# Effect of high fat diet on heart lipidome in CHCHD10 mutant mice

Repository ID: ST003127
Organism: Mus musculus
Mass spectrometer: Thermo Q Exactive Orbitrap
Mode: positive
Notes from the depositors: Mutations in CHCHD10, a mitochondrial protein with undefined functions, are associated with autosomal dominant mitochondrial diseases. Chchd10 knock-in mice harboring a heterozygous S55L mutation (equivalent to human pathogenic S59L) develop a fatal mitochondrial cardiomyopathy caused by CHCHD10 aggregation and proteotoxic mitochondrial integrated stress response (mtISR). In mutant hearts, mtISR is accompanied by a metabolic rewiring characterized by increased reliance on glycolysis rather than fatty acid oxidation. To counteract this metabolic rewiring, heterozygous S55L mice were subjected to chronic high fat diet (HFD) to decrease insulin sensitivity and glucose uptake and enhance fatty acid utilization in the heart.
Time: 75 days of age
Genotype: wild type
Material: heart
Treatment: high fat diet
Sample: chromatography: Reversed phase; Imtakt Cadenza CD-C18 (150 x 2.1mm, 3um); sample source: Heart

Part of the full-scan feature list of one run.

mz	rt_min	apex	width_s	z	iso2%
867.741	24.40	1.1e6	5	-	-
919.771	24.40	7.9e5	6	-	-
871.759	24.40	7.7e5	7	-	-
391.284	24.40	6.3e5	10	-	-
1036.924	24.42	5.7e6	13	1	30
968.862	24.42	3.2e6	11	-	-
983.800	24.42	2.5e6	11	-	-
973.759	24.42	1.6e6	8	1	-
653.549	24.42	8.7e5	7	-	-
960.837	24.44	3.1e6	19	-	-
880.777	24.44	2.6e6	7	-	-
1031.880	24.44	2.3e6	8	-	-
832.773	24.44	1.8e6	6	-	-
959.829	24.44	1.6e6	16	-	-
990.847	24.44	1.6e6	10	-	-
966.846	24.46	3.6e6	22	1	-
860.773	24.48	1.4e6	11	-	-
998.907	24.50	5.2e6	14	1	-
883.760	24.50	2.7e6	13	-	-
923.745	24.52	4.2e6	16	1	-
897.729	24.52	4.1e6	13	1	-
629.550	24.52	2.3e6	11	-	-
987.858	24.52	1.4e6	26	-	-
909.777	24.54	2.5e6	13	-	-
1012.924	24.56	5.8e6	17	1	-
855.739	24.56	5.0e6	13	1	-
876.872	24.56	3.3e6	11	-	-
885.796	24.56	3.1e6	11	-	-
850.701	24.58	2.3e6	11	-	-
925.753	24.58	1.5e6	7	-	-
921.866	24.60	6.6e6	12	-	-
714.617	24.60	5.0e6	10	1	-
1030.877	24.60	3.3e6	22	-	-
894.844	24.60	2.9e6	6	1	-
908.863	24.60	2.4e6	7	1	-
893.831	24.60	2.0e6	14	-	-
961.843	24.60	2.0e6	14	-	-
983.802	24.60	1.8e6	6	-	-
871.716	24.60	1.4e6	10	1	-
831.802	24.60	1.3e6	12	-	-
810.600	24.62	3.4e6	7	-	-
792.553	24.62	2.6e6	5	-	-
606.553	24.62	1.7e6	8	-	-
795.627	24.62	1.5e6	13	-	-
946.783	24.62	1.4e6	8	-	-
1036.925	24.62	1.3e6	10	-	-
993.864	24.62	1.2e6	16	-	-
796.737	24.62	1.1e6	14	-	-
899.740	24.62	1.0e6	11	-	-
933.787	24.64	6.8e6	23	1	-
836.771	24.64	1.1e6	6	-	-
576.506	24.64	9.0e5	10	-	-
1024.926	24.66	1.8e6	11	1	-
894.797	24.66	1.5e6	6	-	-
893.791	24.66	1.4e6	10	-	-
905.756	24.66	1.4e6	10	-	-
867.776	24.66	1.0e6	7	1	-
949.760	24.66	1.0e6	10	1	-
1040.895	24.66	9.3e5	18	-	-
834.756	24.66	7.9e5	5	-	-
829.726	24.66	7.4e5	6	-	-
996.893	24.68	1.8e6	12	-	-
958.791	24.68	1.2e6	10	-	-
986.817	24.68	9.8e5	7	-	-
760.583	24.68	7.9e5	47	-	-
591.534	24.68	7.8e5	5	-	-
1038.939	24.70	2.6e6	14	1	-
895.768	24.70	1.3e6	8	-	-
975.776	24.70	1.0e6	10	1	-
889.761	24.70	8.2e5	8	-	-
611.539	24.70	7.4e5	6	-	-
1065.959	24.70	5.0e5	7	-	-
858.790	24.72	4.5e6	12	1	-
921.785	24.72	1.1e6	10	-	-
1022.909	24.72	1.0e6	7	-	-
1037.929	24.72	9.5e5	8	-	-
922.822	24.72	5.9e5	7	-	-
1019.882	24.72	5.9e5	10	-	-
1011.835	24.72	5.8e5	11	-	-
942.795	24.72	5.7e5	6	-	-
947.792	24.72	5.2e5	7	-	-
821.742	24.72	4.6e5	18	-	-
1057.896	24.72	4.1e5	6	-	-
628.537	24.72	3.6e5	8	-	-
838.784	24.74	6.4e6	12	1	-
959.802	24.74	5.5e6	11	1	-
985.818	24.74	2.1e6	12	-	-
969.864	24.74	2.0e6	25	-	-
986.854	24.74	1.5e6	13	-	-
915.775	24.74	1.4e6	10	1	-
992.860	24.74	1.4e6	12	-	-
997.896	24.74	1.0e6	10	-	-
833.779	24.74	7.8e5	7	-	-
532.411	24.74	5.6e5	8	-	-
1062.886	24.74	4.7e5	6	-	-
844.739	24.74	3.7e5	8	-	-
769.555	24.74	3.7e5	8	-	-
939.775	24.74	3.5e5	6	-	-
526.431	24.74	3.5e5	8	-	-
1033.897	24.76	1.9e6	19	-	-
869.754	24.76	7.2e5	6	-	-
1012.869	24.76	6.9e5	8	-	-
870.756	24.76	6.9e5	12	1	-
975.820	24.76	6.5e5	6	-	-
535.508	24.76	5.6e5	5	-	-
663.947	24.76	4.9e5	10	-	-
590.559	24.76	4.6e5	12	-	-
737.056	24.76	4.5e5	7	-	-
811.758	24.76	3.9e5	11	-	-
649.519	24.76	3.5e5	7	-	-
563.539	24.78	2.0e6	19	1	-
865.763	24.78	7.7e5	10	1	-
716.632	24.78	6.4e5	6	1	-
897.813	24.78	3.4e5	6	-	-
673.591	24.80	1.1e6	8	-	-
869.794	24.80	7.5e5	17	-	-
834.789	24.82	6.3e6	11	1	20
989.871	24.82	2.3e6	14	-	-
808.774	24.82	1.6e6	11	1	-
587.540	24.82	1.3e6	7	-	-
561.524	24.82	1.1e6	11	1	-
843.779	24.82	9.0e5	8	1	-
388.342	24.82	8.6e5	12	-	-
1013.872	24.82	8.4e5	10	-	-
1027.941	24.82	7.6e5	13	-	-
1020.893	24.82	6.4e5	10	-	-
750.557	24.82	6.3e5	7	-	-
653.550	24.82	5.5e5	4	-	-
1000.925	24.84	4.4e6	12	1	26
631.565	24.84	2.3e6	11	1	-
951.776	24.84	1.8e6	16	1	-
1040.957	24.84	1.6e6	22	1	-
627.534	24.84	8.7e5	24	-	-
978.795	24.84	4.9e5	12	-	-
1042.910	24.86	1.1e6	14	-	-
1058.907	24.86	6.8e5	17	-	-
1014.939	24.88	6.5e6	13	1	27
925.760	24.88	3.5e6	14	1	31
988.868	24.88	3.1e6	16	-	-
1032.891	24.88	2.9e6	20	-	-
905.742	24.88	2.8e6	10	-	-
961.818	24.88	2.8e6	24	-	-
994.872	24.88	1.8e6	18	1	-
1026.938	24.88	1.2e6	13	-	-
925.841	24.88	4.9e5	23	-	-
962.852	24.90	6.8e6	10	1	-
577.518	24.90	5.5e6	12	-	-
579.535	24.90	4.8e6	10	1	-
905.910	24.90	1.9e6	11	-	-
879.731	24.90	1.7e6	10	-	-
941.793	24.90	1.4e6	8	-	-
879.745	24.90	1.1e6	20	-	-
629.550	24.90	1.0e6	6	-	-
899.746	24.92	2.0e6	12	1	23
551.503	24.92	1.4e6	13	1	-
994.762	24.92	1.1e6	16	-	-
776.558	24.92	7.3e5	14	-	-
921.867	24.94	2.1e6	18	1	-
662.948	24.94	8.9e5	158	-	-
942.795	24.96	9.1e5	11	-	-
338.341	24.96	7.7e5	5	-	-
761.589	24.96	5.0e5	10	-	-
874.820	24.96	3.9e5	6	-	-
857.756	24.98	2.2e6	11	1	29
856.811	24.98	5.9e5	10	-	-
870.796	24.98	4.2e5	11	-	-
873.729	24.98	3.9e5	7	-	-
987.833	25.00	1.6e6	11	-	-
921.824	25.00	8.1e5	12	-	-
1040.899	25.00	7.2e5	11	-	-
974.816	25.00	5.2e5	13	-	-
634.539	25.00	3.8e5	11	-	-
947.788	25.00	3.7e5	13	-	-
822.790	25.00	3.6e5	8	-	-
653.550	25.00	3.4e5	6	-	-
970.877	25.02	4.8e6	12	1	-
943.807	25.02	2.0e6	12	-	-
1022.949	25.02	6.0e5	12	1	-
996.934	25.02	5.4e5	8	1	-
848.805	25.02	4.2e5	10	-	-
1009.896	25.04	6.4e6	16	-	-
1034.908	25.04	2.7e6	24	1	-
671.573	25.04	1.7e6	6	1	-
1014.884	25.04	1.3e6	16	1	-
371.358	25.04	8.5e5	7	-	-
922.829	25.04	8.0e5	10	-	-
1013.850	25.04	6.8e5	14	-	-
1066.971	25.04	5.4e5	10	-	-
820.738	25.04	4.8e5	17	-	-
793.557	25.04	4.5e5	29	-	-
806.568	25.04	3.9e5	16	-	-
985.817	25.04	3.6e5	10	-	-
891.778	25.06	8.5e5	11	1	-
1181.040	25.06	5.1e5	14	1	-
1156.027	25.06	4.0e5	12	-	-
693.636	25.06	4.0e5	5	-	-
796.737	25.06	3.7e5	14	1	-
662.717	25.06	3.6e5	7	-	-
917.792	25.08	2.3e6	11	1	-
812.655	25.08	1.9e6	14	-	-
